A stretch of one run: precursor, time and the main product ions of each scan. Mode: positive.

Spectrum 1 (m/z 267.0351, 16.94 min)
m/z 73.0473   100.0; 91.0577   95.3; 211.0270   6.5; 225.0432   6.2; 227.0220   11.0; 229.0013   38.0; 251.0031   7.8; 252.9831   27.7; 265.0191   23.3; 267.0347   18.5

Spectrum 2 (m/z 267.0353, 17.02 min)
m/z 73.0473   100.0; 91.0578   93.2; 211.0266   6.2; 225.0418   7.3; 227.0219   10.3; 229.0014   39.9; 251.0047   9.5; 252.9833   27.9; 265.0191   24.5; 267.0349   25.1

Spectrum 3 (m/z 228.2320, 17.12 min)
m/z 80.9456   7.6; 141.9855   7.3; 142.9816   25.5; 153.9855   16.5; 154.9816   58.2; 168.0018   6.7; 168.9974   28.5; 180.9972   8.0; 199.0080   16.6; 228.2319   100.0

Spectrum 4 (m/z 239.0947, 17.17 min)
m/z 116.9626   7.0; 135.9239   5.4; 164.9844   100.0; 206.9952   6.4; 217.8577   27.6

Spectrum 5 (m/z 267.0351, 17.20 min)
m/z 73.0474   100.0; 91.0578   82.9; 211.0276   6.0; 225.0433   5.5; 227.0223   11.5; 229.0013   29.7; 251.0047   8.5; 252.9832   22.3; 265.0194   19.6; 267.0351   16.5

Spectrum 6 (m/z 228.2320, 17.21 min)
m/z 141.9849   10.9; 142.9816   26.2; 153.9857   23.7; 154.9817   83.0; 168.9975   29.8; 172.9924   22.4; 180.9969   24.9; 198.0109   16.5; 199.0076   61.5; 228.2319   100.0

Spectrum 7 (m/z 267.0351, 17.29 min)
m/z 73.0473   100.0; 91.0577   88.0; 225.0421   6.1; 227.0218   9.9; 229.0013   36.0; 247.0105   5.5; 251.0045   6.9; 252.9831   27.3; 265.0193   24.1; 267.0348   20.2

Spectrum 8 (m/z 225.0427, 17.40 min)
m/z 61.4797   3.2; 87.2103   3.9; 109.2323   3.2; 130.6812   3.3; 133.2106   3.0; 182.8359   3.1; 210.5780   4.0; 221.4468   6.8; 225.0426   100.0

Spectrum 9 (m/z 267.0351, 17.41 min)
m/z 73.0473   100.0; 91.0578   86.0; 211.0271   6.7; 227.0222   10.7; 229.0012   34.8; 248.9888   5.3; 251.0042   7.5; 252.9830   26.5; 265.0193   24.6; 267.0348   20.7

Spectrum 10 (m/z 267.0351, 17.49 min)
m/z 73.0473   100.0; 91.0577   91.2; 211.0269   6.0; 227.0221   10.1; 229.0012   41.3; 247.0126   5.8; 251.0047   7.6; 252.9831   25.9; 265.0196   21.8; 267.0349   23.1

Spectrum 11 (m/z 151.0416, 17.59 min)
m/z 73.0474   59.5; 81.0701   38.3; 93.0547   60.8; 95.0859   74.1; 100.9364   46.3; 105.0697   29.4; 109.0647   66.0; 151.0420   100.0

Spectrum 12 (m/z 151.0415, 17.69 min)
m/z 60.0010   27.8; 73.0472   31.6; 81.0704   30.0; 92.1006   26.3; 93.0546   42.1; 95.0858   46.2; 100.9359   48.1; 151.0416   100.0

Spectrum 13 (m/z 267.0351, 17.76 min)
m/z 73.0473   100.0; 91.0577   93.6; 211.0267   6.2; 225.0421   6.5; 227.0219   11.7; 229.0011   37.2; 251.0039   9.4; 252.9829   26.8; 265.0194   21.8; 267.0347   23.6

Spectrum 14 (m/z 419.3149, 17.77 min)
m/z 57.0705   52.6; 71.0861   100.0; 85.1016   52.5; 149.0232   94.3

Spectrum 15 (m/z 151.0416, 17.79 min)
m/z 73.0474   40.6; 75.0447   33.4; 93.0544   61.2; 95.0861   66.2; 100.9360   61.6; 109.0651   53.8; 109.1013   41.1; 151.0417   100.0

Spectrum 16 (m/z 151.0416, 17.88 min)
m/z 75.0266   35.5; 91.0580   39.7; 93.0545   65.9; 95.0857   75.5; 100.9357   49.2; 109.0652   77.8; 135.0117   34.8; 151.0418   100.0

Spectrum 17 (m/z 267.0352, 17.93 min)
m/z 73.0474   100.0; 91.0578   94.7; 211.0269   5.6; 227.0225   11.5; 229.0013   37.2; 247.0124   6.1; 251.0046   9.5; 252.9832   25.8; 265.0194   24.3; 267.0349   21.0

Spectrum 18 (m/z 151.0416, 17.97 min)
m/z 73.9218   39.4; 81.0702   53.1; 95.0497   42.6; 95.0857   75.7; 100.9362   67.2; 105.0697   30.8; 109.0651   47.2; 109.1014   37.9; 110.0798   30.7; 151.0416   100.0

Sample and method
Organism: Synechococcus elongatus
Acquired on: Q Exactive HF
Preparation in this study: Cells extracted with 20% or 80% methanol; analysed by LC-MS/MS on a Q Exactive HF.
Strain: PCC 7942
Genotype: cutA knockout
Extract: 80% methanol
Project: Non-targeted metabolomics of Escherichia coli and Synechococcus elongatus cell extract WT and deltacutA mutant
Accession: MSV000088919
